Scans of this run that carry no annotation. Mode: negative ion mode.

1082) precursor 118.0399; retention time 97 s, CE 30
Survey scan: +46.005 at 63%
Large (over 25%): [118.039 100.925 91.029]
Small (up to 25%): [99.031]

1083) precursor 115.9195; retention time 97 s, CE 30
Large (over 25%): [115.919 89.013]
Small (up to 25%): [99.924]

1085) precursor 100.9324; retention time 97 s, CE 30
Large (over 25%): [100.932]
Small (up to 25%): [94.859 81.621]

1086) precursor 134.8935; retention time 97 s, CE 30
Large (over 25%): [134.894]
Small (up to 25%): [86.828]

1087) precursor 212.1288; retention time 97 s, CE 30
Large (over 25%): [148.112 146.097 141.001 92.049]
Small (up to 25%): [156.012 136.043 134.027]

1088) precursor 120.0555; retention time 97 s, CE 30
Large (over 25%): [120.055]
Small (up to 25%): [100.804 98.422 88.121 78.542 77.662 75.293]

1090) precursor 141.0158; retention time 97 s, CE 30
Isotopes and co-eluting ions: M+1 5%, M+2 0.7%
Large (over 25%): [72.047]

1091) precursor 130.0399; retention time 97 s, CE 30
Large (over 25%): [130.040 89.013]
Small (up to 25%): [124.234 118.004 95.481 89.317]

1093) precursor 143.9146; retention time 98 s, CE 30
Large (over 25%): [99.925]
Small (up to 25%): [143.915]

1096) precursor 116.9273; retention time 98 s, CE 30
Large (over 25%): [116.927]
Small (up to 25%): [107.905 99.925 90.008]

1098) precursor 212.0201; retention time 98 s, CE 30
Large (over 25%): [148.112 146.096 141.001 92.049]
Small (up to 25%): [156.012 136.043]

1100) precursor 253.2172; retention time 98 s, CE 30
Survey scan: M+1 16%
Large (over 25%): [253.217]
Small (up to 25%): [253.281]

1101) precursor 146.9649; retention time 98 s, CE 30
Large (over 25%): [94.907 80.659]

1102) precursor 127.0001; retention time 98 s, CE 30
Large (over 25%): [76.449]

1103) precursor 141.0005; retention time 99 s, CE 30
Large (over 25%): [114.008 93.256]

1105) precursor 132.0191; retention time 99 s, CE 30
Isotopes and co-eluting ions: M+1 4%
Large (over 25%): [132.020 91.029 77.013]
Small (up to 25%): [100.085]

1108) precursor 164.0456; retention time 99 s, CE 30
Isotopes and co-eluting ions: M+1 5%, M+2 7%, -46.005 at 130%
Large (over 25%): [164.046 122.035]
Small (up to 25%): [107.024 104.025]

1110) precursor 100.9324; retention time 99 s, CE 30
Large (over 25%): [100.932 99.925]
Small (up to 25%): [100.925]

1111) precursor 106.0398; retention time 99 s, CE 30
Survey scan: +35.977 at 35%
Large (over 25%): [106.040]

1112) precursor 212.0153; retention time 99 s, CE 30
Large (over 25%): [156.011 148.112 146.097 141.001 92.049]
Small (up to 25%): [136.043 134.027]

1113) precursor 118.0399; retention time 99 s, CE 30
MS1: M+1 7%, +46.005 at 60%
Large (over 25%): [118.040 91.029]
Small (up to 25%): [100.925]

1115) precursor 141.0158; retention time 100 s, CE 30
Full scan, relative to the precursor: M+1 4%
Large (over 25%): [141.020]
Small (up to 25%): [114.008 87.342]

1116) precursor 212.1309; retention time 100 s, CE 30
Large (over 25%): [148.112 146.097 141.000 92.049]
Small (up to 25%): [156.011 136.043]

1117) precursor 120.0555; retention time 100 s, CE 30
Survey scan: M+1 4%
Large (over 25%): [120.056]
Small (up to 25%): [120.019]

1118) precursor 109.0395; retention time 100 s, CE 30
Large (over 25%): [109.039 82.028]
Small (up to 25%): [92.106 81.044]

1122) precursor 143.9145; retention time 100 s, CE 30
Large (over 25%): [99.925]
Small (up to 25%): [143.915 129.031]

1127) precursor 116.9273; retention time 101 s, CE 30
Large (over 25%): [116.927]
Small (up to 25%): [99.925 95.996 90.008 83.099]

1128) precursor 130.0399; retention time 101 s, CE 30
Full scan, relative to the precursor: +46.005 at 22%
Large (over 25%): [130.040 89.013]
Small (up to 25%): [111.469 71.243 70.778]

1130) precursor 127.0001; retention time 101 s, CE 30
Large (over 25%): [93.441]

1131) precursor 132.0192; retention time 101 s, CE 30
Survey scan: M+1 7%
Large (over 25%): [132.019 99.933 91.029 77.013]

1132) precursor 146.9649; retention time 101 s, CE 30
Large (over 25%): [113.767 106.792 104.752 77.720]

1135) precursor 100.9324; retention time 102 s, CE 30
Large (over 25%): [100.932 99.925]

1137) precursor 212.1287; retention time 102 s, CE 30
Large (over 25%): [148.112 146.097 141.000 92.049]
Small (up to 25%): [156.012 136.043]

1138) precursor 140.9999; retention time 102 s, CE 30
Large (over 25%): [114.008 111.896]

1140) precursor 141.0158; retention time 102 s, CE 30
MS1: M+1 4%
Large (over 25%): [131.483]

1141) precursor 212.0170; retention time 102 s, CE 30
Large (over 25%): [148.112 146.096 141.001 92.049]
Small (up to 25%): [156.011 136.043 134.027]

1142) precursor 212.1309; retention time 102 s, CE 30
Large (over 25%): [148.112 146.096 141.000 92.049]
Small (up to 25%): [156.012 136.043 134.027]

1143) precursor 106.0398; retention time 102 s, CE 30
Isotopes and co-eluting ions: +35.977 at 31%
Large (over 25%): [106.040]
Small (up to 25%): [91.422 90.277 84.872 81.652 80.406 70.339]

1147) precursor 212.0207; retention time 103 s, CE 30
Large (over 25%): [148.112 146.097 141.000 136.043 92.049]
Small (up to 25%): [156.012 134.027 93.033]

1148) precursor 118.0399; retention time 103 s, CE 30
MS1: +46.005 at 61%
Large (over 25%): [118.040 100.925 91.029]
Small (up to 25%): [74.939]

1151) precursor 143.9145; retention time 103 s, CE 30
Large (over 25%): [99.925]
Small (up to 25%): [143.914]

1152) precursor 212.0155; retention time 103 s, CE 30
Large (over 25%): [148.112 146.097 141.001 92.049]
Small (up to 25%): [156.011 136.043 134.027]

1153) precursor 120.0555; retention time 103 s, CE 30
Large (over 25%): [120.056]
Small (up to 25%): [79.030]

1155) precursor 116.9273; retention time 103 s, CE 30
Large (over 25%): [116.927]
Small (up to 25%): [99.925 90.008 74.945]

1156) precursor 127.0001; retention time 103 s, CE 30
Large (over 25%): [110.048 98.507]

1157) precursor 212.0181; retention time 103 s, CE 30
Large (over 25%): [148.112 146.097 141.000 92.049]
Small (up to 25%): [156.012 136.043]

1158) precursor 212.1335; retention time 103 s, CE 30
Large (over 25%): [148.112 146.096 141.000]
Small (up to 25%): [212.137 156.011 136.043 134.027 92.049]

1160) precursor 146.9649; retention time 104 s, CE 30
Large (over 25%): [108.287 91.836 75.226]

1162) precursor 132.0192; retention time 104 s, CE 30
Large (over 25%): [105.045 91.029 77.013]

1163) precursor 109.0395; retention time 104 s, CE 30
Large (over 25%): [109.040 82.029]
Small (up to 25%): [84.966]

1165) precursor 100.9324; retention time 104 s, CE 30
Large (over 25%): [100.932]
Small (up to 25%): [98.940]

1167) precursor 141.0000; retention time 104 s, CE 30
Large (over 25%): [114.008]

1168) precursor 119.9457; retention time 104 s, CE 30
Large (over 25%): [93.007 79.029 76.927]

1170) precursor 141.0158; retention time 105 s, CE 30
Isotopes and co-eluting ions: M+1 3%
Large (over 25%): [141.019 114.009 105.929]

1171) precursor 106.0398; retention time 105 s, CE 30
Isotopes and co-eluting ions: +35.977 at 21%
Large (over 25%): [106.040]

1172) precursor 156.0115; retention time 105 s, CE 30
Large (over 25%): [156.011 92.049]
Small (up to 25%): [129.045 128.889 78.972]

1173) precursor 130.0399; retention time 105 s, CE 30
Large (over 25%): [130.040 89.013]
Small (up to 25%): [104.889 80.002 75.109]

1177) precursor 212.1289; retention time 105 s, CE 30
Large (over 25%): [148.112 146.097 141.000 92.049]
Small (up to 25%): [156.012 136.043 134.027]

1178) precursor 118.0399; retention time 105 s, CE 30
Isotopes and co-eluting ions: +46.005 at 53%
Large (over 25%): [118.040 100.925 91.029]

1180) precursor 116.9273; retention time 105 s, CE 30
Large (over 25%): [116.927]
Small (up to 25%): [99.925 90.008]

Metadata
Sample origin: Homo sapiens
Mass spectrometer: Thermo Q Exactive HF hybrid Orbitrap
Study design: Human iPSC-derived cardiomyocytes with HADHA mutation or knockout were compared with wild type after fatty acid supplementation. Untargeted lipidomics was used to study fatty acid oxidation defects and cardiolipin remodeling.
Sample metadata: time: 12 days; genotype: wild type; material: iPSC-derived cardiomyocytes; treatment: fatty acid supplementation; mass range: lowmz; method: reversed phase C18, negative mode
Title: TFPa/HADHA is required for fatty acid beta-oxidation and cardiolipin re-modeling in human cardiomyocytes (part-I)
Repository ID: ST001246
